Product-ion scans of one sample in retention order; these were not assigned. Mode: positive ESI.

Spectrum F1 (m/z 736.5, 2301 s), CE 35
mz=595.5 height=100.

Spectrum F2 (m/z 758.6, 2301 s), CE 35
mz=716.5 height=100; mz=717.4 height=84; mz=715.6 height=48; mz=618.7 height=34; mz=504.4 height=30; mz=496.3 height=30; mz=503.7 height=29; mz=479.5 height=25; mz=497.5 height=20; mz=619.6 height=19; mz=478.7 height=18; mz=502.9 height=17; mz=618.0 height=16; mz=743.6 height=12; mz=480.6 height=12; mz=576.7 height=9; mz=363.3 height=9; mz=742.4 height=9; mz=309.5 height=8; mz=620.5 height=8; mz=711.4 height=7; mz=729.8 height=7; mz=391.1 height=7; mz=431.4 height=6; mz=741.6 height=6; mz=580.7 height=6; mz=661.5 height=5; mz=323.0 height=5.

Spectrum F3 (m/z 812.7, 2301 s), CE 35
mz=755.7 height=100; mz=796.2 height=95; mz=629.6 height=50; mz=519.0 height=42; mz=539.6 height=33; mz=764.2 height=29; mz=716.1 height=28; mz=673.6 height=28; mz=756.6 height=28; mz=520.1 height=27; mz=754.7 height=26; mz=521.3 height=24; mz=770.1 height=24; mz=713.6 height=22; mz=486.6 height=20; mz=696.9 height=19; mz=714.5 height=19; mz=621.7 height=17; mz=729.7 height=17; mz=508.4 height=16; mz=766.9 height=16; mz=796.9 height=16; mz=771.2 height=15; mz=692.0 height=14; mz=473.7 height=14; mz=649.3 height=14; mz=688.6 height=14; mz=488.4 height=13.

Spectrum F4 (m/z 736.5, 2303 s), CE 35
mz=595.5 height=100.

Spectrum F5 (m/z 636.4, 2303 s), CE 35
mz=618.4 height=100; mz=495.5 height=15.

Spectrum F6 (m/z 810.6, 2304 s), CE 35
mz=794.5 height=100; mz=754.3 height=86; mz=714.2 height=76; mz=753.4 height=65; mz=752.6 height=60; mz=671.8 height=48; mz=520.6 height=35; mz=798.3 height=33; mz=625.5 height=31; mz=517.3 height=30; mz=521.6 height=27; mz=519.2 height=27; mz=727.7 height=24; mz=710.6 height=23; mz=520.0 height=23; mz=627.5 height=22; mz=506.5 height=21; mz=450.4 height=19; mz=750.6 height=19; mz=780.5 height=18; mz=767.3 height=18; mz=774.2 height=18; mz=776.5 height=18; mz=684.6 height=16; mz=619.4 height=15; mz=658.4 height=15; mz=291.2 height=15; mz=700.4 height=15.

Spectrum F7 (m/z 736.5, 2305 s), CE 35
mz=595.5 height=100.

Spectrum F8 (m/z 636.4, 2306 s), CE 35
mz=618.4 height=100; mz=495.5 height=15.

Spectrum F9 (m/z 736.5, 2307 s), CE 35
mz=595.5 height=100.

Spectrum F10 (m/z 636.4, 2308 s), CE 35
mz=618.4 height=100; mz=495.4 height=17.

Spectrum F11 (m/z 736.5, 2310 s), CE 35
mz=595.4 height=100.

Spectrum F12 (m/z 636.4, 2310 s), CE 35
mz=618.4 height=100; mz=495.4 height=16.

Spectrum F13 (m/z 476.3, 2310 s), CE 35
mz=458.2 height=100; mz=335.4 height=66; mz=415.3 height=11; mz=261.3 height=6.

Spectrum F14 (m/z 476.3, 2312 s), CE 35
mz=458.2 height=100; mz=335.3 height=71; mz=415.3 height=10; mz=261.4 height=6.

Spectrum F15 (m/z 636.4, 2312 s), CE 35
mz=618.4 height=100; mz=495.5 height=15.

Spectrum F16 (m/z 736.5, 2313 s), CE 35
mz=595.5 height=100.

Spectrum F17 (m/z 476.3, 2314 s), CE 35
mz=458.3 height=100; mz=335.3 height=72; mz=415.2 height=9; mz=261.4 height=6.

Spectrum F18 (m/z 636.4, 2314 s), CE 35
mz=618.4 height=100; mz=495.5 height=17.

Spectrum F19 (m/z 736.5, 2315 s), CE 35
mz=595.5 height=100.

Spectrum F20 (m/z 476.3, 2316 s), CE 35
mz=458.2 height=100; mz=335.3 height=73; mz=415.2 height=11; mz=261.4 height=6.

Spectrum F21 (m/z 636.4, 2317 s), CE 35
mz=618.4 height=100; mz=495.5 height=14.

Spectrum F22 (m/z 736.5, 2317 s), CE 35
mz=595.5 height=100.

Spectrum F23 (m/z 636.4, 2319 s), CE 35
mz=618.4 height=100; mz=495.5 height=15.

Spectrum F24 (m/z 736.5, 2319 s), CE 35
mz=595.5 height=100.

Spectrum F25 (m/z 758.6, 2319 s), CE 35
mz=716.4 height=100; mz=742.4 height=63; mz=717.5 height=62; mz=618.6 height=59; mz=496.4 height=52; mz=503.6 height=40; mz=504.5 height=37; mz=715.6 height=31; mz=741.4 height=26; mz=617.3 height=25; mz=724.8 height=23; mz=478.6 height=23; mz=697.4 height=17; mz=587.4 height=15; mz=682.6 height=14; mz=630.4 height=13; mz=497.5 height=12; mz=439.5 height=12; mz=325.4 height=12; mz=313.3 height=12; mz=505.5 height=12; mz=661.7 height=11; mz=479.7 height=11; mz=685.9 height=11; mz=750.9 height=11; mz=303.9 height=10; mz=322.4 height=10; mz=521.8 height=9.

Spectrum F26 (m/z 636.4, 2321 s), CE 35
mz=618.4 height=100; mz=495.4 height=16.

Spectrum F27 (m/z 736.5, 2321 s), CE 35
mz=595.4 height=100.

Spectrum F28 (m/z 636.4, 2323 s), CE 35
mz=618.4 height=100; mz=495.5 height=15.

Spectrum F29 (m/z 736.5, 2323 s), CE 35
mz=595.5 height=100.

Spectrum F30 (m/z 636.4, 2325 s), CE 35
mz=618.4 height=100; mz=495.5 height=15.

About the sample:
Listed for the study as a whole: Medicago truncatula, blank sample
MS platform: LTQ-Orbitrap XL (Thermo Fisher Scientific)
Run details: treatment: 34S-labeled; organism: Medicago truncatula; cultivar: Jemalong A17; tissue: shoot
Project: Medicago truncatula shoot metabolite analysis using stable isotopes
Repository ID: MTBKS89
